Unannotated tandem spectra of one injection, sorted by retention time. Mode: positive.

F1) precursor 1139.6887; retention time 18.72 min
257.1359 [8]; 271.1513 [15]; 281.1355 [8]
301.1612 [12]; 315.1764 [10]; 369.1869 [7]
413.2137 [8]; 545.2928 [10]; 589.3189 [12]
633.3443 [9]; 677.3701 [11]; 721.3978 [13]
737.3920 [9]; 765.4196 [9]; 809.4500 [26]
810.4533 [11]; 881.4684 [22]; 882.4735 [10]
895.4825 [8]; 909.5037 [11]; 981.5581 [100]
982.5627 [55]; 983.5645 [18]; 997.5530 [85]
998.5572 [50]; 999.5593 [13]; 1137.6840 [8]
1139.6873 [92]

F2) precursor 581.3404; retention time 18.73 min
111.0420 [7]; 154.0602 [7]; 197.0786 [13]
198.0865 [8]; 199.1320 [8]; 213.0731 [7]
215.1265 [10]; 228.0972 [10]; 242.1127 [8]
271.1517 [11]; 285.1303 [7]; 329.1559 [7]
372.1953 [11]; 380.1936 [7]; 416.2219 [7]
452.2316 [19]; 452.7331 [8]; 480.2637 [9]
487.2706 [8]; 488.2770 [9]; 502.2747 [100]
502.7769 [58]; 503.2779 [23]; 510.2723 [82]
510.7742 [34]; 511.2760 [11]; 558.3362 [12]
558.8408 [8]

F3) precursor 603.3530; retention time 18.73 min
184.0701 [8]; 197.0784 [15]; 198.0862 [10]
199.1328 [8]; 213.0732 [9]; 215.1279 [12]
228.0962 [7]; 241.1043 [10]; 242.1124 [7]
257.1368 [7]; 271.1519 [11]; 285.1320 [6]
329.1570 [7]; 394.2071 [8]; 443.2263 [8]
474.2437 [12]; 474.7450 [7]; 488.2588 [7]
502.2744 [9]; 510.2900 [7]; 524.2874 [100]
524.7891 [56]; 525.2900 [22]; 532.2848 [81]
532.7870 [45]; 533.2875 [16]; 580.3503 [10]
589.3170 [8]

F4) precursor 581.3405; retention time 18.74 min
197.0785 [14]; 198.0861 [7]; 213.0722 [8]
215.1285 [7]; 228.0966 [8]; 241.1048 [8]
242.1111 [6]; 271.1512 [10]; 285.1317 [8]
329.1576 [9]; 372.1936 [7]; 416.2207 [9]
452.2300 [22]; 452.7319 [12]; 480.2613 [8]
487.2673 [7]; 488.2747 [10]; 488.7768 [6]
502.2737 [100]; 502.7756 [52]; 503.2775 [20]
503.7792 [7]; 510.2708 [75]; 510.7728 [36]
511.2726 [14]; 545.2943 [7]; 558.3373 [15]
558.8383 [8]

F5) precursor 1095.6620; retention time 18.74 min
227.1253 [9]; 243.1201 [7]; 257.1358 [9]
271.1514 [20]; 287.1463 [8]; 413.2158 [8]
417.2093 [7]; 457.2404 [8]; 501.2667 [11]
517.2617 [7]; 545.2927 [13]; 589.3170 [13]
633.3426 [10]; 677.3709 [9]; 721.3946 [8]
765.4216 [22]; 766.4263 [9]; 837.4425 [18]
838.4455 [8]; 865.4749 [14]; 866.4750 [7]
937.5308 [99]; 938.5366 [51]; 939.5388 [13]
953.5266 [100]; 954.5302 [42]; 955.5319 [15]
1095.6619 [65]

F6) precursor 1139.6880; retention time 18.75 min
227.1259 [7]; 257.1354 [8]; 271.1524 [20]
287.1454 [10]; 315.1782 [10]; 413.2145 [8]
501.2671 [7]; 545.2921 [12]; 589.3192 [11]
633.3456 [12]; 677.3695 [10]; 721.3956 [14]
765.4293 [7]; 809.4515 [24]; 810.4539 [10]
881.4705 [19]; 882.4760 [10]; 895.4861 [8]
909.5027 [18]; 910.5069 [7]; 923.5183 [7]
981.5598 [100]; 982.5635 [52]; 983.5636 [14]
997.5548 [91]; 998.5582 [39]; 999.5599 [14]
1139.6902 [81]

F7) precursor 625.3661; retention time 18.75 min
197.0786 [8]; 198.0858 [8]; 199.1333 [12]
200.1020 [6]; 214.1174 [8]; 215.1277 [12]
226.9523 [8]; 228.0974 [6]; 241.1055 [7]
242.1125 [7]; 271.1518 [13]; 285.1305 [8]
329.1573 [7]; 460.2461 [10]; 496.2563 [11]
496.7581 [8]; 531.2964 [6]; 545.2961 [6]
546.3011 [100]; 546.8016 [56]; 547.3053 [18]
547.8060 [7]; 554.2982 [70]; 554.7996 [40]
555.3012 [23]; 602.3625 [8]; 623.0308 [12]
623.3823 [7]

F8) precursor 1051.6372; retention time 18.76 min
200.1018 [6]; 214.1179 [8]; 257.1357 [9]
271.1519 [18]; 287.1462 [6]; 301.1618 [7]
325.1625 [8]; 369.1878 [6]; 373.1826 [7]
413.2159 [7]; 417.2099 [8]; 457.2407 [7]
501.2665 [13]; 545.2934 [11]; 589.3188 [10]
633.3456 [9]; 721.3973 [16]; 722.4002 [6]
793.4190 [13]; 821.4501 [7]; 893.5067 [100]
894.5100 [43]; 895.5129 [11]; 909.5013 [82]
910.5042 [38]; 911.5085 [11]; 1049.6902 [7]
1051.6349 [38]

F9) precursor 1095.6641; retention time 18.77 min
214.1170 [7]; 227.1259 [7]; 257.1360 [11]
271.1517 [17]; 301.1624 [6]; 315.1775 [9]
417.2084 [7]; 457.2401 [6]; 501.2654 [9]
545.2930 [13]; 589.3196 [12]; 633.3430 [8]
677.3707 [10]; 765.4214 [18]; 766.4269 [6]
837.4448 [17]; 838.4481 [6]; 851.4598 [9]
865.4744 [11]; 937.5334 [100]; 938.5361 [43]
939.5400 [14]; 953.5273 [76]; 954.5322 [35]
955.5312 [11]; 1093.6560 [7]; 1093.7168 [6]
1095.6630 [54]

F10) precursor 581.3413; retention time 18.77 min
184.0711 [8]; 197.0783 [16]; 198.0853 [6]
199.1341 [8]; 213.0730 [8]; 215.1272 [7]
228.0969 [7]; 241.1047 [8]; 242.1128 [8]
257.1364 [7]; 271.1517 [14]; 285.1306 [9]
329.1569 [8]; 380.1915 [10]; 452.2307 [19]
452.7336 [10]; 480.2625 [8]; 487.2703 [8]
488.2786 [13]; 488.7769 [7]; 502.2744 [100]
502.7761 [47]; 503.2783 [17]; 510.2725 [80]
510.7743 [42]; 511.2762 [16]; 545.2932 [9]
558.3359 [12]

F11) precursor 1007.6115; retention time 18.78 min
200.1008 [7]; 214.1173 [6]; 227.1251 [7]
257.1360 [11]; 271.1514 [16]; 315.1775 [6]
325.1629 [7]; 329.1566 [8]; 369.1885 [7]
373.1837 [8]; 413.2148 [8]; 417.2082 [6]
457.2402 [11]; 501.2664 [10]; 545.2921 [9]
589.3176 [8]; 633.3439 [6]; 677.3709 [16]
749.3907 [12]; 777.4242 [8]; 849.4810 [100]
850.4841 [43]; 851.4854 [11]; 865.4756 [84]
866.4781 [36]; 867.4797 [10]; 1005.6670 [7]
1007.6119 [24]

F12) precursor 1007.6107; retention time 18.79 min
200.1014 [7]; 227.1251 [8]; 241.1052 [8]
257.1367 [14]; 271.1519 [20]; 301.1623 [8]
315.1781 [6]; 325.1621 [9]; 329.1567 [7]
373.1823 [8]; 413.2150 [8]; 417.2088 [7]
457.2412 [13]; 501.2670 [11]; 545.2944 [9]
589.3204 [9]; 677.3696 [12]; 749.3915 [11]
777.4228 [7]; 849.4802 [100]; 850.4829 [41]
851.4862 [13]; 865.4754 [88]; 866.4786 [38]
867.4811 [11]; 1005.6045 [7]; 1005.6653 [6]
1007.6109 [23]

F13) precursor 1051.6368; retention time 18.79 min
214.1171 [10]; 257.1354 [11]; 271.1519 [23]
287.1472 [7]; 301.1629 [7]; 315.1785 [8]
325.1625 [7]; 369.1884 [7]; 373.1832 [9]
413.2172 [7]; 457.2412 [9]; 501.2681 [14]
545.2938 [11]; 589.3195 [9]; 633.3447 [12]
677.3722 [8]; 721.3963 [15]; 722.4023 [8]
793.4200 [15]; 821.4509 [12]; 893.5082 [100]
894.5104 [44]; 895.5146 [15]; 909.5029 [98]
910.5056 [41]; 911.5103 [15]; 1049.6295 [7]
1051.6388 [44]

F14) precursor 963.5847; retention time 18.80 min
200.1032 [8]; 214.1178 [6]; 227.1261 [8]
257.1363 [11]; 271.1519 [17]; 301.1626 [6]
316.1497 [6]; 325.1625 [7]; 329.1576 [16]
373.1840 [11]; 413.2156 [14]; 417.2100 [6]
457.2415 [15]; 501.2665 [9]; 545.2922 [7]
589.3203 [7]; 633.3455 [12]; 705.3663 [11]
733.3980 [8]; 805.4550 [100]; 806.4595 [44]
807.4603 [12]; 821.4504 [99]; 822.4543 [41]
823.4584 [12]; 961.5804 [9]; 961.6424 [9]
963.5879 [20]

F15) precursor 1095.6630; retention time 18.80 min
214.1186 [7]; 257.1355 [12]; 271.1516 [19]
315.1779 [8]; 325.1626 [8]; 413.2150 [7]
417.2093 [8]; 457.2408 [8]; 501.2686 [11]
545.2930 [16]; 589.3177 [8]; 633.3429 [13]
677.3715 [12]; 721.3972 [9]; 765.4236 [20]
766.4262 [8]; 837.4449 [19]; 865.4780 [13]
937.5332 [100]; 938.5360 [47]; 939.5379 [13]
953.5267 [88]; 954.5293 [44]; 955.5351 [15]
981.5618 [8]; 1093.6589 [12]; 1093.7189 [8]
1095.6621 [69]

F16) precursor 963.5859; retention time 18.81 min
96.0182 [6]; 197.0785 [6]; 200.1022 [12]
214.1177 [8]; 227.1259 [8]; 242.1135 [6]
257.1355 [8]; 271.1517 [18]; 281.1368 [7]
329.1576 [9]; 373.1836 [10]; 413.2146 [10]
457.2396 [13]; 501.2665 [10]; 545.2913 [7]
633.3458 [11]; 705.3649 [14]; 733.3946 [7]
805.4542 [100]; 806.4582 [42]; 807.4586 [11]
821.4495 [94]; 822.4523 [38]; 823.4575 [13]
917.5778 [7]; 961.5804 [7]; 961.6327 [7]
963.5858 [21]

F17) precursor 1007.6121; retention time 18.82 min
200.1019 [8]; 214.1165 [8]; 227.1246 [8]
243.1205 [7]; 257.1355 [11]; 271.1514 [16]
315.1786 [9]; 325.1605 [9]; 329.1570 [10]
369.1880 [8]; 373.1842 [8]; 417.2098 [7]
457.2401 [13]; 501.2650 [12]; 545.2911 [9]
589.3182 [11]; 677.3690 [14]; 678.3753 [8]
749.3911 [13]; 849.4797 [100]; 850.4843 [45]
851.4865 [13]; 865.4748 [100]; 866.4784 [40]
867.4828 [14]; 1005.6057 [7]; 1005.6708 [10]
1007.6144 [26]

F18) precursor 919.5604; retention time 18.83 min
199.1332 [7]; 200.1017 [7]; 213.1097 [7]
243.1194 [7]; 257.1361 [8]; 271.1517 [11]
272.1225 [7]; 281.1368 [7]; 285.1313 [12]
301.1249 [9]; 325.1634 [7]; 329.1569 [15]
369.1868 [12]; 373.1815 [9]; 413.2146 [20]
417.2099 [7]; 457.2409 [12]; 501.2685 [10]
589.3160 [11]; 661.3402 [13]; 761.4281 [100]
762.4304 [36]; 763.4346 [11]; 777.4234 [98]
778.4274 [38]; 779.4269 [13]; 873.5543 [7]
917.6182 [12]

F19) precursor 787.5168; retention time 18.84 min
199.1330 [1]; 507.2771 [1]; 787.5175 [100]

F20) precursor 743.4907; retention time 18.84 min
463.2530 [1]; 743.4922 [100]

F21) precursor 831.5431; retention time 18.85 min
199.1332 [1]; 551.3032 [1]; 623.3276 [1]
831.5436 [100]

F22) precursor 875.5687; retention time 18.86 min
272.1228 [1]; 285.1320 [1]; 329.1577 [1]
369.1895 [1]; 595.3288 [1]; 667.3505 [1]
717.4022 [3]; 718.4065 [1]; 719.4093 [1]
733.3973 [3]; 734.4016 [1]; 875.5696 [100]

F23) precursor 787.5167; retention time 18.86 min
507.2766 [1]; 787.5175 [100]

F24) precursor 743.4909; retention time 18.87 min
743.4908 [100]

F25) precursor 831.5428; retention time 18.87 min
551.3046 [1]; 673.3766 [1]; 689.3721 [1]
831.5430 [100]

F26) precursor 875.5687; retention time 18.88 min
595.3289 [1]; 667.3509 [1]; 717.4018 [2]
718.4047 [1]; 733.3968 [2]; 734.3989 [1]
875.5691 [100]

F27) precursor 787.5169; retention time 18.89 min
507.2754 [1]; 787.5170 [100]

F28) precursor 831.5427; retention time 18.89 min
551.3034 [1]; 673.3757 [1]; 689.3685 [1]
831.5430 [100]

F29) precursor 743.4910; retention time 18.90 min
743.4907 [100]

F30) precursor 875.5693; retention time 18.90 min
595.3280 [1]; 667.3494 [1]; 717.4033 [1]
718.4026 [1]; 733.3978 [1]; 734.3989 [1]
875.5691 [100]

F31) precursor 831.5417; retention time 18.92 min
551.3022 [1]; 673.3752 [1]; 689.3681 [1]
831.5419 [100]

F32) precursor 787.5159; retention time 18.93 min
507.2770 [1]; 787.5163 [100]

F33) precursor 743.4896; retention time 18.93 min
743.4902 [100]

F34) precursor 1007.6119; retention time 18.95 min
200.1017 [4]; 214.1173 [5]; 227.1250 [4]
243.1208 [4]; 257.1368 [6]; 271.1512 [11]
281.1363 [4]; 287.1461 [5]; 301.1617 [5]
329.1571 [5]; 373.1835 [8]; 413.2148 [5]
417.2104 [5]; 457.2410 [10]; 501.2681 [8]
545.2932 [6]; 589.3195 [6]; 677.3707 [10]
749.3929 [9]; 777.4252 [5]; 805.4590 [4]
849.4813 [86]; 850.4844 [38]; 851.4875 [12]
865.4762 [100]; 866.4794 [52]; 867.4825 [13]
1005.6072 [4]

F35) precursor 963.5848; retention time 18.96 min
200.1020 [4]; 213.1089 [4]; 214.1166 [4]
243.1195 [3]; 257.1361 [6]; 271.1518 [12]
281.1352 [4]; 316.1501 [3]; 325.1616 [5]
329.1566 [8]; 369.1871 [4]; 373.1841 [6]
413.2141 [8]; 417.2091 [4]; 457.2389 [8]
501.2676 [6]; 545.2915 [4]; 633.3458 [8]
705.3658 [6]; 733.3959 [4]; 761.4262 [3]
805.4542 [87]; 806.4568 [34]; 807.4590 [9]
821.4491 [100]; 822.4518 [39]; 823.4559 [11]
961.5832 [6]

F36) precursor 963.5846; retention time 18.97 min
200.1025 [4]; 214.1174 [4]; 227.1253 [4]
242.1133 [4]; 257.1364 [5]; 271.1526 [6]
285.1293 [4]; 325.1616 [4]; 329.1574 [7]
369.1894 [4]; 373.1847 [6]; 413.2143 [8]
417.2091 [5]; 429.2112 [4]; 457.2412 [9]
501.2674 [6]; 545.2921 [4]; 589.3219 [4]
633.3462 [9]; 705.3643 [8]; 733.3983 [5]
805.4555 [79]; 806.4590 [35]; 807.4612 [9]
821.4508 [100]; 822.4534 [40]; 823.4557 [11]
961.5773 [5]

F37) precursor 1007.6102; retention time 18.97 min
200.1015 [4]; 214.1167 [5]; 227.1262 [5]
243.1197 [4]; 257.1365 [6]; 271.1519 [12]
281.1358 [4]; 315.1774 [4]; 325.1625 [4]
329.1584 [5]; 373.1833 [6]; 413.2154 [5]
417.2096 [4]; 457.2411 [7]; 501.2674 [8]
545.2932 [5]; 549.2861 [4]; 589.3177 [5]
677.3723 [7]; 749.3920 [6]; 777.4229 [5]
849.4807 [85]; 850.4849 [38]; 851.4862 [9]
865.4762 [100]; 866.4799 [40]; 867.4818 [13]
1005.6028 [5]

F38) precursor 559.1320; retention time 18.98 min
197.0785 [4]; 307.2629 [5]; 430.2162 [7]
480.2605 [7]; 480.7619 [5]; 488.2590 [8]
488.7611 [4]; 557.3482 [14]; 559.1309 [100]

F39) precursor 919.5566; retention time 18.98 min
110.0344 [4]; 200.1020 [4]; 242.1121 [4]
257.1369 [4]; 271.1518 [6]; 272.1246 [5]
285.1311 [8]; 329.1572 [7]; 369.1920 [4]
369.2258 [5]; 373.1832 [4]; 413.2150 [9]
413.2514 [4]; 417.2101 [4]; 457.2405 [7]
457.2774 [4]; 461.2354 [5]; 501.2673 [5]
589.3188 [6]; 661.3405 [8]; 689.3717 [6]
761.4280 [87]; 762.4320 [34]; 763.4355 [9]
777.4232 [100]; 778.4261 [39]; 779.4275 [12]
917.5513 [6]

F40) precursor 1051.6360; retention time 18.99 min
199.1333 [6]; 214.1172 [5]; 241.1051 [5]
257.1364 [9]; 271.1513 [13]; 301.1614 [7]
315.1773 [4]; 369.1869 [4]; 373.1850 [9]
413.2147 [8]; 457.2407 [7]; 501.2677 [9]
545.2906 [5]; 589.3183 [7]; 633.3453 [7]
721.3969 [10]; 722.4005 [5]; 793.4197 [13]
794.4185 [4]; 821.4496 [10]; 849.4794 [4]
893.5079 [96]; 894.5103 [41]; 895.5121 [13]
909.5023 [100]; 910.5068 [50]; 911.5056 [16]
1051.6362 [25]

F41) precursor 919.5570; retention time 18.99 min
96.0180 [3]; 200.1025 [4]; 242.1120 [5]
257.1353 [4]; 271.1517 [7]; 272.1230 [5]
285.1321 [8]; 325.1649 [4]; 329.1572 [6]
345.1514 [4]; 369.1895 [4]; 369.2261 [4]
373.1850 [6]; 413.2148 [8]; 457.2423 [7]
461.2351 [3]; 501.2656 [5]; 589.3181 [9]
661.3397 [7]; 689.3717 [4]; 717.4006 [3]
761.4292 [84]; 762.4320 [31]; 763.4365 [8]
777.4241 [100]; 778.4283 [34]; 779.4323 [9]
917.5507 [6]

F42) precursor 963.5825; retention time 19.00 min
215.1273 [4]; 241.1046 [3]; 257.1366 [5]
271.1523 [7]; 272.1241 [4]; 281.1361 [4]
325.1630 [5]; 329.1570 [6]; 345.1525 [3]
369.1890 [4]; 373.1841 [7]; 413.2149 [8]
417.2107 [4]; 457.2410 [6]; 501.2676 [4]
545.2941 [5]; 589.3182 [4]; 633.3431 [8]
705.3634 [9]; 733.3966 [5]; 761.4321 [4]
805.4553 [78]; 806.4596 [30]; 807.4611 [9]
821.4501 [100]; 822.4536 [37]; 823.4529 [10]
961.5754 [5]

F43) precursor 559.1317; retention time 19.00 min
199.1339 [4]; 307.2628 [3]; 480.2629 [3]
488.2588 [4]; 557.3466 [13]; 559.1312 [100]

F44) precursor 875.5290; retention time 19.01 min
242.1115 [5]; 269.2483 [5]; 272.1238 [6]
285.1314 [10]; 329.1581 [11]; 369.1890 [11]
369.2239 [5]; 373.1852 [11]; 400.2085 [5]
413.2154 [8]; 417.2089 [7]; 457.2419 [6]
545.2952 [5]; 617.3147 [8]; 717.4037 [87]
718.4073 [31]; 719.4100 [10]; 733.3977 [100]
734.4029 [37]; 735.4026 [8]; 873.5354 [8]

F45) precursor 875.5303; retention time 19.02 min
197.0793 [5]; 200.1026 [4]; 228.0979 [4]
241.1054 [4]; 269.2473 [6]; 271.1512 [4]
272.1234 [8]; 281.1371 [5]; 285.1317 [11]
329.1567 [9]; 369.1911 [9]; 369.2260 [5]
373.1851 [6]; 385.2211 [5]; 413.2155 [7]
417.2102 [7]; 429.2109 [5]; 457.2425 [8]
545.2924 [6]; 617.3130 [7]; 645.3441 [5]
717.4030 [76]; 718.4077 [28]; 719.4083 [8]
733.3981 [100]; 734.4016 [38]; 735.4057 [8]
873.5405 [7]

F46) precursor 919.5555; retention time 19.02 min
197.0787 [4]; 200.1022 [4]; 241.1051 [5]
242.1118 [4]; 257.1367 [4]; 271.1519 [7]
272.1226 [7]; 285.1319 [8]; 301.1259 [4]
325.1614 [4]; 329.1585 [8]; 369.1862 [4]
373.1831 [5]; 413.2138 [8]; 417.2104 [5]
429.2080 [4]; 457.2414 [8]; 473.2368 [5]
501.2654 [6]; 589.3201 [6]; 661.3413 [4]
689.3732 [5]; 761.4286 [87]; 762.4328 [36]
763.4330 [6]; 777.4232 [100]; 778.4277 [38]
779.4285 [10]

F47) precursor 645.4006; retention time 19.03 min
67.0539 [2]; 199.1324 [12]; 200.1366 [2]
307.2644 [4]; 325.2726 [2]; 568.3133 [2]
576.3063 [3]; 645.4000 [100]

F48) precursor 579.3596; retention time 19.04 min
67.0540 [2]; 155.1076 [2]; 199.1324 [10]
307.2630 [2]; 325.2715 [3]; 502.2733 [3]
502.7740 [2]; 510.2745 [5]; 579.3613 [100]

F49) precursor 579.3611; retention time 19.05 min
109.1008 [3]; 199.1334 [8]; 307.2642 [2]
325.2726 [2]; 502.2777 [3]; 510.2726 [5]
510.7730 [2]; 579.3615 [100]

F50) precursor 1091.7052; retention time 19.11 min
199.1334 [3]; 793.4531 [3]; 794.4602 [1]
919.5967 [3]; 920.5939 [1]; 1091.7053 [100]

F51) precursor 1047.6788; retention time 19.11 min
199.1329 [4]; 307.2624 [1]; 749.4261 [2]
875.5673 [1]; 893.5071 [1]; 909.4995 [2]
1047.6781 [100]

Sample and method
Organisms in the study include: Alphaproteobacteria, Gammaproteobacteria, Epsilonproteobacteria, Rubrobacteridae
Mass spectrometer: maXis
Method: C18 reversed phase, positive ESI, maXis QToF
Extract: acetone extract of biomass
Material: bacterial cells
Dataset: A metabolomics toolbox to assess and compare the metabolic potential of unexplored recalcitrant bacteria
